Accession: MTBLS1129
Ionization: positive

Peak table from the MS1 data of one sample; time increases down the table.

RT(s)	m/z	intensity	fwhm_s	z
638	279.859	5.5e3	3	-
638	135.993	5.3e3	3	-
638	363.788	4.6e3	18	-
638	263.888	4.2e3	4	-
638	238.943	3.6e3	5	-
638	296.860	3.5e3	2	-
638	295.867	3.0e3	4	-
638	69.995	2.5e3	3	-
638	190.106	2.2e3	3	-
639	247.167	1.4e4	5	1
639	126.970	1.2e4	4	-
639	91.506	7.4e3	6	-
639	163.099	6.1e3	8	-
639	90.008	6.0e3	6	-
639	155.975	5.8e3	7	-
639	108.962	5.4e3	5	-
639	148.087	4.9e3	5	-
639	156.988	4.5e3	3	-
639	149.081	4.3e3	6	-
639	72.938	3.4e3	15	-
639	486.821	3.0e3	3	-
639	117.959	3.0e3	7	-
639	262.919	2.9e3	8	-
639	201.976	2.9e3	4	-
639	252.971	2.8e3	4	-
639	94.966	2.4e3	4	-
639	274.904	2.1e3	3	-
639	98.513	1.0e4	14	-
639	125.082	7.9e3	7	-
639	278.894	7.1e3	7	-
639	99.513	6.4e3	6	-
639	156.986	5.0e3	6	-
639	195.992	3.8e3	8	-
639	127.458	3.6e3	5	-
639	252.975	3.1e3	2	-
639	100.511	3.0e3	5	-
639	280.887	2.6e3	3	-
639	524.859	2.1e3	6	-
639	68.994	1.2e4	10	-
639	127.967	7.8e3	3	-
639	149.957	6.2e3	7	-
639	223.990	3.9e3	5	-
639	477.773	2.6e3	10	-
639	204.968	2.5e3	7	-
640	115.978	1.1e4	10	-
640	165.112	6.6e3	5	-
640	186.956	6.4e3	6	-
640	279.092	5.4e3	64	-
640	136.463	5.2e3	7	-
640	88.509	3.1e3	11	-
640	147.970	2.2e3	2	-
640	61.008	5.1e3	9	-
640	256.941	4.6e3	10	-
640	304.895	2.9e3	4	-
640	275.888	1.3e4	7	-
640	288.920	9.3e3	10	-
640	245.914	3.5e3	7	-
640	167.550	2.9e3	6	-
641	365.828	2.7e3	13	-
641	392.815	1.2e4	8	-
641	244.946	4.8e3	10	-
641	388.842	3.3e3	14	-
641	211.954	2.3e3	3	-
641	112.957	1.4e4	13	-
641	176.971	1.2e4	15	-
641	82.015	3.8e3	14	-
641	73.532	2.5e3	10	-
642	325.869	2.8e3	13	-
642	239.966	1.2e4	8	-
642	237.907	5.3e3	8	-
642	184.985	3.6e3	4	-
642	236.939	6.1e3	4	-
642	261.891	4.7e3	7	-
642	372.872	3.6e3	3	1
642	449.778	2.4e3	4	-
642	233.965	2.2e3	9	-
642	148.976	5.3e3	14	-
642	338.902	2.6e3	17	-
642	315.878	2.3e3	9	-
642	293.898	2.1e3	11	-
643	223.987	2.8e3	2	-
643	56.966	2.5e3	13	-
643	332.851	2.3e3	15	-
643	272.933	6.2e3	6	-
643	257.979	4.8e3	8	-
643	154.004	3.4e3	16	-
643	282.903	2.8e3	5	-
643	433.807	2.3e3	6	-
643	226.955	3.0e3	14	-
644	184.002	8.0e3	13	-
644	131.972	6.7e3	36	-
644	297.875	6.6e3	13	-
644	211.953	2.3e3	8	-
644	236.939	5.6e3	4	-
644	215.927	4.2e3	5	-
644	241.887	4.0e3	5	-
644	321.898	2.6e3	35	-
644	165.047	2.4e3	10	-
644	449.780	2.2e3	5	-
645	191.943	3.8e3	8	-
